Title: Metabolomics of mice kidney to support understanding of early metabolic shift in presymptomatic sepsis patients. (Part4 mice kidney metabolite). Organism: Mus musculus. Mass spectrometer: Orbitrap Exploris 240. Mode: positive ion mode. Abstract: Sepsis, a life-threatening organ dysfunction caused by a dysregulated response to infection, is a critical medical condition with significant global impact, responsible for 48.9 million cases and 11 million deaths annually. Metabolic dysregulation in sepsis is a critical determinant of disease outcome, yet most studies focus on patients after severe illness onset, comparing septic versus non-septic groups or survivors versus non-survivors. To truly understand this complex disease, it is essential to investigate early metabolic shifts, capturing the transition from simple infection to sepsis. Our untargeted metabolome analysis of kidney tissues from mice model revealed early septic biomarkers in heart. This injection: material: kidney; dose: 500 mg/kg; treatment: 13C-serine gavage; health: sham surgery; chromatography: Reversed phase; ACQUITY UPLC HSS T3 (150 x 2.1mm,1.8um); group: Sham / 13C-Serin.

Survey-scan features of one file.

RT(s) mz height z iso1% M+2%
405 639.346 1.6e5 - - -
405 593.667 1.6e5 - - -
405 209.115 1.4e5 - - -
405 700.176 1.3e5 - - -
405 169.122 1.3e5 - - -
406 642.352 1.2e6 2 62 -
406 273.121 1.1e6 - - -
406 635.370 7.7e5 2 74 -
406 180.102 6.7e5 - - -
406 566.352 6.6e5 - - -
406 190.086 4.3e5 - - -
406 550.326 3.0e5 2 92 -
406 588.018 2.9e5 3 89 -
406 117.091 2.6e5 - - -
406 767.579 2.6e5 - - -
406 460.276 2.4e5 - - -
406 578.852 2.4e5 - - -
406 597.837 2.3e5 - - -
406 873.143 2.0e5 3 168 -
406 708.764 1.9e5 - - -
406 764.919 1.7e5 - - -
406 743.642 1.7e5 - - -
406 362.208 1.2e6 - - -
406 677.379 1.0e6 2 81 -
406 758.376 5.5e5 - - -
406 303.131 4.4e5 - - -
406 315.105 3.9e5 - - -
406 357.152 3.4e5 - - -
406 233.102 3.3e5 - - -
406 310.150 3.3e5 - - -
406 604.845 3.1e5 - - -
406 488.254 3.0e5 - - -
406 293.123 2.1e5 - - -
406 767.436 2.0e5 - - -
406 657.675 1.8e5 - - -
406 822.442 1.8e5 - - -
407 733.128 8.2e5 2 53 -
407 193.143 5.9e5 - - -
407 732.877 5.7e5 2 118 -
407 346.324 4.0e5 3 67 -
407 675.854 3.6e5 - - -
407 558.658 3.6e5 - - -
407 215.125 3.1e5 - - -
407 421.245 2.9e5 - - -
407 796.436 2.0e5 - - -
407 590.827 1.7e5 - - -
407 518.983 1.4e5 - - -
408 572.815 6.1e5 2 58 -
408 401.276 6.1e5 - - -
408 572.588 4.3e5 - - -
408 762.781 4.0e5 3 127 -
408 491.287 3.0e5 - - -
408 694.914 2.6e5 - - -
408 423.259 2.5e5 - - -
408 691.723 2.3e5 3 133 -
408 565.013 2.3e5 - - -
408 721.368 1.2e5 - - -
408 352.221 5.9e5 - - -
408 299.140 4.7e5 - - -
408 542.786 3.7e5 - - -
408 594.314 3.6e5 - - -
408 666.866 2.4e5 - - -
408 617.675 1.8e5 - - -
408 88.021 1.8e5 - - -
408 188.093 1.7e5 - - -
408 589.825 1.5e5 2 78 -
408 714.734 1.4e5 3 172 -
408 101.060 1.3e5 - - -
408 164.074 1.3e5 - - -
408 311.207 1.3e5 - - -
409 557.336 5.8e5 - - -
409 316.212 4.8e5 - - -
409 670.609 3.1e5 - - -
409 662.900 2.8e5 - - -
409 328.233 1.6e5 - - -
409 127.075 1.5e5 - - -
409 929.499 1.5e5 - - -
410 608.386 1.2e6 - - -
410 86.096 8.6e5 - - -
410 839.473 6.9e5 2 80 -
410 912.156 4.5e5 - - -
410 673.390 3.1e5 - - -
410 725.738 3.0e5 - - -
410 893.473 2.7e5 3 131 -
410 672.359 2.3e5 - - -
410 912.823 2.2e5 - - -
410 504.303 2.2e5 - - -
410 818.420 2.0e5 - - -
410 567.312 1.8e5 - - -
410 905.512 1.5e6 2 98 -
410 249.127 1.0e6 - - -
410 188.128 7.7e5 - - -
410 611.336 7.1e5 - - -
410 673.589 6.2e5 - - -
410 673.791 6.2e5 - - -
410 621.982 4.8e5 - - -
410 696.596 4.5e5 - - -
410 696.797 4.3e5 - - -
410 841.986 3.9e5 - - -
410 316.223 3.6e5 - - -
410 696.997 3.5e5 - - -
410 763.078 3.0e5 - - -
410 719.395 2.9e5 - - -
410 153.091 2.8e5 - - -
410 152.107 2.4e5 - - -
410 871.976 2.2e5 - - -
410 202.144 2.0e5 - - -
410 803.588 1.6e5 - - -
411 648.364 1.2e6 2 73 -
411 290.150 1.1e6 - - -
411 301.152 9.0e5 - - -
411 734.047 6.6e5 3 79 -
411 792.750 6.0e5 3 145 -
411 232.154 3.9e5 - - -
411 580.832 3.4e5 - - -
411 387.261 3.3e5 - - -
411 125.096 2.4e5 - - -
411 302.207 2.3e5 - - -
411 216.123 1.9e5 - - -
411 360.249 1.6e5 - - -
411 719.646 1.5e5 - - -
412 226.141 1.3e6 - - -
412 668.113 1.2e6 2 50 -
412 667.861 9.8e5 2 92 -
412 684.385 6.3e5 2 72 -
412 173.117 5.1e5 - - -
412 855.096 4.6e5 - - -
412 656.690 4.0e5 3 94 -
412 890.145 3.9e5 3 153 -
412 855.430 3.4e5 - - -
412 372.189 2.7e5 - - -
412 417.271 2.5e5 - - -
412 651.388 2.5e5 - - -
412 908.503 2.1e5 - - -
412 187.126 1.6e5 - - -
412 659.355 1.5e5 - - -
412 114.066 1.4e5 - - -
412 472.313 1.2e6 - - -
412 155.107 1.2e6 - - -
412 132.102 8.2e5 - - -
412 652.412 7.0e5 - - -
412 194.115 6.4e5 - - -
412 342.239 5.1e5 - - -
412 642.852 5.0e5 - - -
412 350.207 4.4e5 - - -
412 109.101 3.8e5 - - -
412 683.379 2.8e5 - - -
412 416.312 2.7e5 - - -
412 856.800 2.7e5 - - -
412 642.601 2.5e5 2 122 -
412 768.951 2.3e5 - - -
412 820.236 2.1e5 - - -
412 741.425 2.1e5 - - -
412 643.352 1.5e5 - - -
412 807.176 1.5e5 - - -
412 187.132 1.3e5 - - -
413 773.405 7.5e5 3 113 -
413 625.092 5.1e5 - - -
413 720.884 4.8e5 2 59 -
413 585.385 4.7e5 - - -
413 387.297 4.3e5 - - -
413 960.842 4.2e5 - - -
413 781.211 3.9e5 - - -
413 781.102 3.2e5 3 144 -
413 809.419 2.9e5 3 96 -
413 721.135 2.9e5 - - -
413 413.276 2.7e5 - - -
413 833.454 2.6e5 - - -
413 806.926 2.1e5 - - -
413 738.387 1.9e5 3 108 -
413 720.389 1.8e5 - - -
413 372.259 1.7e5 - - -
413 838.462 1.6e5 - - -
414 389.219 1.2e6 - - -
414 705.883 1.0e6 2 64 -
414 411.200 9.9e5 - - -
414 733.188 7.9e5 - - -
414 732.936 7.2e5 - - -
414 571.319 7.1e5 - - -
414 761.089 6.2e5 3 158 -
414 571.068 5.7e5 2 82 -
414 762.942 5.5e5 2 102 -
414 732.686 5.2e5 - - -
414 781.322 4.5e5 - - -
414 707.676 4.0e5 - - -
414 140.107 4.0e5 - - -
414 521.288 3.9e5 - - -
414 373.245 2.4e5 - - -
414 359.229 2.3e5 - - -
414 879.115 2.2e5 - - -
414 838.210 1.7e5 - - -
414 573.303 1.3e5 - - -
414 200.128 1.3e6 - - -
414 581.325 1.1e6 2 68 -
414 644.036 9.1e5 3 101 -
414 708.716 5.9e5 3 144 -
414 489.330 4.1e5 - - -
414 596.581 3.0e5 - - -
414 794.770 2.8e5 3 76 -
414 241.068 2.7e5 - - -
414 878.861 2.7e5 - - -
414 407.229 2.0e5 - - -
414 472.256 2.0e5 - - -
415 309.181 1.4e6 1 16 -
415 836.427 9.5e5 3 114 -
415 313.155 8.9e5 - - -
415 173.081 7.2e5 - - -
415 696.438 7.0e5 - - -
415 558.289 6.0e5 - - -
415 624.751 5.8e5 - - -
415 415.304 5.1e5 - - -
415 234.134 4.9e5 - - -
415 348.723 4.9e5 - - -
415 283.142 4.8e5 - - -
415 331.163 4.7e5 - - -
415 530.355 4.7e5 - - -
415 357.236 4.2e5 - - -
415 624.952 3.4e5 - - -
415 213.160 3.1e5 - - -
415 636.694 2.3e5 - - -
415 729.079 1.8e5 - - -
415 185.165 1.7e5 - - -
415 780.939 1.7e5 - - -
415 237.170 1.6e5 - - -
416 318.181 1.4e6 - - -
416 784.753 1.1e6 3 117 -
416 856.837 9.1e5 - - -
416 650.349 6.0e5 - - -
416 468.743 4.7e5 - - -
416 72.081 4.4e5 - - -
416 731.378 3.5e5 - - -
416 694.384 3.3e5 - - -
416 624.349 3.2e5 - - -
416 825.021 2.3e5 - - -
416 753.906 2.2e5 - - -
416 754.159 1.7e5 - - -
416 619.578 1.4e6 - - -
416 619.328 1.1e6 2 82 -
416 825.429 8.5e5 3 77 -
416 856.637 7.3e5 - - -
416 502.786 7.0e5 - - -
416 842.429 6.9e5 - - -
416 663.043 6.6e5 - - -
416 842.831 6.5e5 - - -
416 498.804 6.2e5 2 55 -
416 842.630 5.9e5 - - -
416 857.039 5.8e5 - - -
416 831.794 5.4e5 - - -
416 764.397 4.9e5 1 51 -
416 857.239 4.7e5 - - -
416 663.712 4.7e5 - - -
416 825.223 4.3e5 - - -
416 343.165 4.2e5 - - -
416 714.031 4.2e5 3 100 -
416 856.438 3.5e5 - - -
416 225.110 3.5e5 - - -
416 714.200 3.5e5 - - -
416 843.031 3.3e5 - - -
416 408.251 1.8e5 - - -
416 733.628 1.6e5 - - -
416 673.580 1.5e5 - - -
417 276.181 1.1e6 - - -
417 379.249 5.8e5 - - -
417 294.179 5.0e5 - - -
417 673.850 4.7e5 - - -
417 227.175 4.3e5 - - -
417 874.464 3.2e5 - - -
417 87.044 2.2e5 - - -
417 578.375 2.1e5 - - -
417 767.174 1.9e5 - - -
418 558.323 9.9e5 3 109 -
418 771.427 3.6e5 - - -
418 115.075 2.8e5 - - -
418 437.274 6.7e5 - - -
418 719.426 6.5e5 2 73 -
418 301.152 6.5e5 1 16 -
418 933.347 4.3e5 - - -
418 453.344 3.7e5 - - -
418 933.525 3.5e5 - - -
418 933.406 3.4e5 - - -
418 180.102 3.2e5 - - -
418 938.229 2.5e5 - - -
418 346.234 2.2e5 - - -
418 933.642 2.0e5 - - -
419 435.240 1.0e6 2 42 -
419 886.451 7.4e5 - - -
419 401.262 7.3e5 - - -
419 596.678 4.5e5 3 88 -
419 933.466 3.8e5 - - -
419 933.288 3.0e5 - - -
419 590.317 1.7e5 - - -
419 738.376 1.6e5 - - -
419 281.196 1.3e5 - - -
420 826.936 1.2e6 - - -
420 572.999 1.2e6 3 97 -
420 320.207 1.1e6 - - -
420 826.853 1.1e6 - - -
420 763.250 1.1e6 - - -
420 826.769 1.0e6 3 79 -
420 763.326 9.8e5 - - -
420 886.251 8.1e5 - - -
420 826.686 7.6e5 3 119 -
420 763.557 7.2e5 - - -
420 763.173 7.1e5 - - -
420 886.051 7.0e5 - - -
420 827.185 6.6e5 - - -
420 763.710 6.4e5 - - -
420 738.711 6.1e5 3 74 -
420 901.929 5.9e5 - - -
420 902.020 5.3e5 - - -
420 901.838 5.2e5 - - -
420 738.544 5.2e5 3 96 -
420 858.994 5.2e5 - - -
420 827.268 5.0e5 - - -
420 902.203 4.7e5 - - -
420 708.874 4.4e5 - - -
420 902.112 4.3e5 - - -
420 708.946 3.5e5 - - -
420 826.602 3.3e5 - - -
420 686.374 3.2e5 - - -
420 709.018 3.1e5 - - -
420 709.089 3.1e5 - - -
420 933.230 3.0e5 - - -
420 885.851 2.9e5 - - -
420 775.101 2.8e5 3 71 -
420 779.828 2.8e5 - - -
420 734.412 2.7e5 2 67 -
420 780.229 2.2e5 - - -
420 780.428 2.1e5 - - -
420 650.192 2.0e5 - - -
420 763.402 9.8e5 - - -
420 174.112 8.3e5 - - -
420 763.479 7.3e5 - - -
420 366.237 7.2e5 - - -
420 76.039 7.2e5 - - -
420 299.110 6.7e5 - - -
420 763.633 6.4e5 - - -
420 196.094 5.3e5 - - -
420 761.023 5.2e5 - - -
420 277.128 4.3e5 - - -
420 901.747 3.8e5 - - -
420 902.292 2.7e5 - - -
420 761.226 2.5e5 - - -
420 324.190 2.1e5 - - -
420 99.080 1.9e5 - - -
420 802.019 1.6e5 - - -
420 113.096 1.3e5 - - -
421 318.181 1.2e6 - - -
421 423.276 8.5e5 2 42 -
421 113.060 8.1e5 - - -
421 627.149 6.6e5 - - -
421 783.937 6.3e5 - - -
421 627.350 6.0e5 - - -
421 227.212 5.7e5 - - -
421 760.823 4.9e5 - - -
421 627.551 4.6e5 - - -
421 833.834 4.3e5 - - -
421 772.384 4.2e5 - - -
421 197.078 3.1e5 - - -
421 577.671 2.9e5 - - -
421 317.125 2.6e5 - - -
421 728.081 2.6e5 - - -
421 834.033 2.5e5 - - -
421 195.099 2.4e5 - - -
421 449.289 2.4e5 - - -
421 627.751 2.2e5 - - -
421 760.424 2.0e5 - - -
421 802.416 1.9e5 - - -
421 797.414 1.3e5 - - -
422 585.373 1.0e6 - - -
422 783.685 5.8e5 2 67 -
422 783.435 3.9e5 1 66 -
422 736.865 2.6e5 2 89 -
422 626.949 2.4e5 - - -
422 407.229 2.2e5 - - -
422 116.107 1.6e5 - - -
422 778.766 1.0e6 - - -
422 299.140 7.6e5 - - -
422 445.288 7.5e5 2 58 -
422 787.440 6.7e5 - - -
422 779.100 6.6e5 - - -
422 787.189 6.5e5 2 62 -
422 629.953 5.6e5 - - -
422 364.223 5.1e5 - - -
422 630.153 4.6e5 - - -
422 630.354 4.6e5 - - -
422 724.427 3.7e5 - - -
422 779.430 3.7e5 - - -
422 629.752 3.4e5 - - -
422 786.938 3.1e5 1 79 -
422 386.205 3.1e5 - - -
422 212.176 2.9e5 - - -
422 99.044 1.4e5 - - -
423 203.121 9.9e5 - - -
423 111.117 8.8e5 - - -
423 69.070 6.0e5 - - -
423 187.090 5.6e5 - - -
423 774.016 3.8e5 - - -
423 967.267 3.3e5 2 94 -
423 213.110 2.5e5 - - -
